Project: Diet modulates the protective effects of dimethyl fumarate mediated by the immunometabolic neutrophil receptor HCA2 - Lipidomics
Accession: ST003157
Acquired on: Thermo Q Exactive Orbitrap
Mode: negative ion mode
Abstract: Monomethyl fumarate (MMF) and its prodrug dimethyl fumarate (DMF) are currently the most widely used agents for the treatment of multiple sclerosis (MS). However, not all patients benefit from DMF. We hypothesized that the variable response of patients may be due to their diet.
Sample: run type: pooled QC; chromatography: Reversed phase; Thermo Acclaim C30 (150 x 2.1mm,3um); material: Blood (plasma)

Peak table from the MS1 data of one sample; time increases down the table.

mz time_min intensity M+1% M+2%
1077.5625 11.99 7.9e4 - -
1468.5010 11.99 6.7e4 - -
1213.5370 11.99 6.4e4 - -
1210.5682 11.99 5.9e4 64 -
1254.5076 11.99 4.9e4 - -
1278.5559 11.99 4.3e4 - -
1281.5247 11.99 4.3e4 - -
1190.5306 11.99 4.0e4 - -
1042.5618 11.99 3.5e4 - -
1359.5667 11.99 2.8e4 - -
1014.5309 12.02 5.7e4 - -
486.8508 12.02 4.8e4 - -
906.5879 12.02 4.6e4 - -
835.6104 12.02 4.2e4 - -
1411.4700 12.02 3.8e4 - -
974.5744 12.02 3.4e4 - -
909.6440 12.02 3.3e4 - -
1353.4356 12.02 3.1e4 - -
826.5640 12.05 2.6e5 49 -
704.5631 12.05 1.4e5 46 -
836.5836 12.05 8.6e4 51 -
472.8346 12.05 7.7e4 - -
850.6462 12.05 7.1e4 54 -
476.7779 12.05 3.1e4 - -
894.5510 12.08 4.1e4 - -
832.5734 12.08 3.7e4 74 -
900.5561 12.08 3.7e4 - -
1083.5256 12.08 3.1e4 - -
730.5796 12.12 2.3e5 48 12
1466.8791 12.12 1.9e5 84 41
752.5641 12.12 7.2e4 41 -
908.6398 12.12 4.6e4 - -
714.4597 12.12 3.0e4 - -
850.5638 12.12 2.9e4 - -
936.6000 12.14 1.8e5 59 -
926.5740 12.14 1.1e5 61 21
808.5899 12.14 8.1e4 52 -
1072.5793 12.14 8.1e4 53 -
859.5906 12.14 7.8e4 34 -
1062.5476 12.14 6.4e4 68 41
1131.5402 12.14 3.7e4 62 -
1266.5167 12.14 3.7e4 - -
815.6341 12.14 3.6e4 - -
1536.4928 12.14 3.5e4 75 -
547.9596 12.14 3.3e4 - -
1534.8657 12.14 2.9e4 98 -
1334.5148 12.14 2.9e4 - -
1442.4852 12.14 2.7e4 - -
1004.5897 12.17 1.2e5 56 -
994.5595 12.17 8.9e4 54 26
1198.5298 12.17 5.3e4 48 -
1140.5671 12.17 5.0e4 69 -
316.9485 12.17 3.8e4 - -
1208.5547 12.17 3.7e4 - -
786.6155 12.17 3.4e4 - -
1324.4929 12.17 2.7e4 - -
336.8595 12.20 6.8e4 - -
676.3994 12.20 5.0e4 - -
598.8556 12.23 4.6e4 - -
666.8441 12.23 3.9e4 - -
608.8115 12.23 3.1e4 - -
792.5604 12.26 2.2e5 50 -
860.5475 12.26 4.3e4 63 -
928.5369 12.26 2.8e4 58 -
768.5599 12.28 1.6e5 45 -
700.5335 12.28 1.4e5 43 -
957.5775 12.28 9.2e4 53 19
1025.5678 12.28 5.0e4 58 -
1093.5544 12.28 4.3e4 - -
578.8723 12.28 3.9e4 - -
836.5472 12.28 3.2e4 46 -
1161.5416 12.28 2.9e4 - -
844.5540 12.31 1.7e5 50 13
724.8775 12.31 7.7e4 - -
1048.5168 12.31 6.2e4 51 -
768.5220 12.31 3.0e4 60 -
714.8486 12.31 2.8e4 - -
834.5713 12.34 3.0e5 53 -
520.9127 12.34 1.4e5 - -
588.9009 12.34 1.4e5 - -
912.5418 12.34 1.1e5 53 -
656.8891 12.34 1.0e5 - -
980.5297 12.34 8.4e4 49 -
602.9167 12.34 6.3e4 - -
534.9285 12.34 5.5e4 - -
452.9250 12.34 5.0e4 - -
670.9048 12.34 4.9e4 - -
1116.5037 12.34 4.2e4 73 -
792.8658 12.34 3.8e4 - -
646.8606 12.34 3.5e4 - -
738.8933 12.34 3.4e4 - -
1184.4926 12.34 3.1e4 62 -
510.8840 12.34 3.0e4 - -
854.5583 12.37 7.4e4 52 -
902.5594 12.37 6.1e4 48 -
970.5492 12.37 4.5e4 43 -
922.5457 12.37 4.2e4 56 -
1038.5391 12.37 2.9e4 55 -
876.5953 12.41 3.7e4 41 -
530.8679 12.41 3.0e4 - -
